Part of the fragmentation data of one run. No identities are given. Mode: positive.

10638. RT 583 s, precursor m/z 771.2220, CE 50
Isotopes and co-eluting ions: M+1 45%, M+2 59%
    (533.1238,21)
    (336.0507,6)
    (295.0252,100)
    (293.0105,4)
    (264.9775,2)

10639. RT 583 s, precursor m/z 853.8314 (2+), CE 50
    (1083.1792,5)
    (801.1362,5)
    (616.1736,11)
    (557.1641,7)
    (515.1509,17)
    (334.7031,5)
    (277.0609,56)
    (240.1098,7)
    (239.1057,100)
    (213.1819,5)

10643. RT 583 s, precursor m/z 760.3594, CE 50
    (323.5056,33)
    (239.1066,100)
    (225.1530,29)
    (191.6619,30)
    (128.7544,32)
    (103.9031,37)

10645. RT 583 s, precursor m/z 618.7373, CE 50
    (611.2183,92)
    (220.0589,100)
    (99.7656,89)

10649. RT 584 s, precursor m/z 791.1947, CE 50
    (635.2547,100)
    (348.8951,75)
    (259.9945,80)
    (131.9613,84)

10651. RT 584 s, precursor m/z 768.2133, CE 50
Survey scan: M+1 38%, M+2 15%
    (632.5838,52)
    (555.8113,56)
    (532.1213,83)
    (442.2550,55)
    (295.0251,100)
    (91.9341,54)

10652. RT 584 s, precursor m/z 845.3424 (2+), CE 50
    (1488.4850,47)
    (458.0496,41)
    (305.5041,41)
    (261.0878,81)
    (239.1061,100)
    (194.5409,42)
    (184.0105,42)

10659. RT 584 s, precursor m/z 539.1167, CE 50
    (539.1177,11)
    (418.8478,4)
    (418.7744,4)
    (342.0491,5)
    (301.0186,100)
    (299.0052,12)
    (270.9747,6)
    (128.0948,6)
    (94.0831,4)
    (84.9458,4)

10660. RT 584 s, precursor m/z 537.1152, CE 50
    (299.0184,100)
    (298.0258,10)
    (297.0218,30)
    (286.5653,8)
    (246.4437,7)
    (228.4178,10)
    (130.3797,7)
    (104.1486,6)

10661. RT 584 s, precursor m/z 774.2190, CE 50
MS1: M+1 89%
    (537.1178,38)
    (299.0155,100)
    (298.0213,22)
    (297.0206,98)
    (247.7940,17)
    (99.1152,15)

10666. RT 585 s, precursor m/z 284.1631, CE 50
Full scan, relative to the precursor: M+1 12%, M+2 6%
    (241.1037,100)
    (137.1752,74)
    (130.9873,78)
    (114.0858,74)

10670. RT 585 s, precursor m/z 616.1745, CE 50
    (616.1710,100)
    (602.9745,21)
    (597.0596,21)
    (557.1632,80)
    (498.1493,88)
    (497.1447,57)
    (483.1275,33)
    (277.0543,32)
    (239.1050,53)
    (74.9737,22)

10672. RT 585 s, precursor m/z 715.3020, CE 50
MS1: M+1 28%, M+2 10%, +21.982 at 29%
    (239.1058,100)
    (152.0375,3)
    (131.1178,9)
    (88.0756,4)

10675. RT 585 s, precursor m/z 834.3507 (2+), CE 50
    (661.6550,3)
    (656.0437,3)
    (588.3514,3)
    (445.0025,3)
    (240.1102,4)
    (239.1059,100)

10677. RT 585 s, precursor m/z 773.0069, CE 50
    (535.1230,24)
    (455.4821,2)
    (338.0507,4)
    (302.2082,2)
    (297.0661,3)
    (297.0213,100)
    (296.0229,16)
    (295.0279,27)
    (266.9740,4)
    (205.9911,2)
    (128.9589,2)

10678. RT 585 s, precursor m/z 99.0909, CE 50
    (83.0615,100)
    (52.6305,93)

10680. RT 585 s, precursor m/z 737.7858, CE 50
    (262.0905,5)
    (261.0877,100)
    (157.1334,4)

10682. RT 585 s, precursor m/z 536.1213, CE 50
    (536.1219,8)
    (298.0230,100)
    (297.0619,9)
    (297.0223,59)
    (296.0264,33)
    (256.7527,8)
    (60.0317,6)

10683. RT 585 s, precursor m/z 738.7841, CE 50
    (263.0843,14)
    (262.0909,39)
    (261.0878,100)
    (157.1340,5)

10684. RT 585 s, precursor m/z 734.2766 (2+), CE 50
    (1229.0031,21)
    (517.1526,19)
    (516.1553,28)
    (515.1515,45)
    (277.0549,63)
    (274.8068,18)
    (270.9388,17)
    (240.1105,19)
    (239.1055,100)
    (233.7520,16)
    (228.4297,20)

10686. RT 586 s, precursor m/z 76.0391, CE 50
    (52.7893,100)

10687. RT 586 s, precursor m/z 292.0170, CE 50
    (262.0075,100)
    (251.9879,35)
    (178.9346,38)
    (170.0140,41)
    (151.9238,27)
    (76.1028,25)

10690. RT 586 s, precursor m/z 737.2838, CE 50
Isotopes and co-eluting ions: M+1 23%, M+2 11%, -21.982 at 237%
    (261.0877,100)
    (157.1334,4)

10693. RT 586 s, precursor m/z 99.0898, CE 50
    (85.5104,86)
    (75.9177,99)
    (69.2732,88)
    (41.4693,100)

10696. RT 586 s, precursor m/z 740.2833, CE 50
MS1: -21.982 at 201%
    (264.0869,22)
    (263.0843,44)
    (262.0905,53)
    (261.0876,100)
    (187.1703,5)
    (179.9989,4)
    (157.1335,5)

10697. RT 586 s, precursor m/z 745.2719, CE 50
    (730.0485,32)
    (649.6328,37)
    (277.0604,40)
    (261.0883,100)

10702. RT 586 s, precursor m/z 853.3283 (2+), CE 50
    (1667.7019,12)
    (1175.9763,10)
    (1079.7911,11)
    (999.8943,11)
    (984.0500,12)
    (616.1790,32)
    (557.1687,12)
    (498.1502,14)
    (444.5967,11)
    (365.2077,11)
    (279.0601,16)
    (277.0603,49)
    (240.1103,13)
    (239.1059,100)
    (190.7375,11)

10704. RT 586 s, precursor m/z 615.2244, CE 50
    (515.1536,72)
    (318.0819,17)
    (277.0542,51)
    (239.1069,100)
    (117.9614,16)

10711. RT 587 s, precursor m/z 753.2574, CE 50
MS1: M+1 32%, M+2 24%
    (515.1494,12)
    (318.0796,3)
    (295.0643,3)
    (277.0611,100)

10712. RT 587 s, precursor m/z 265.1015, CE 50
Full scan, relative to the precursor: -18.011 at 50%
    (247.0913,100)
    (170.0609,6)
    (114.0721,24)
    (57.0238,7)

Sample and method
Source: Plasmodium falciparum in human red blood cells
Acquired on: Thermo Orbitrap Exploris 240
Strain: PfD7-GFP
Treatment: vehicle (DMSO)
Time: 12 h
Material: red blood cells
Health: infected
This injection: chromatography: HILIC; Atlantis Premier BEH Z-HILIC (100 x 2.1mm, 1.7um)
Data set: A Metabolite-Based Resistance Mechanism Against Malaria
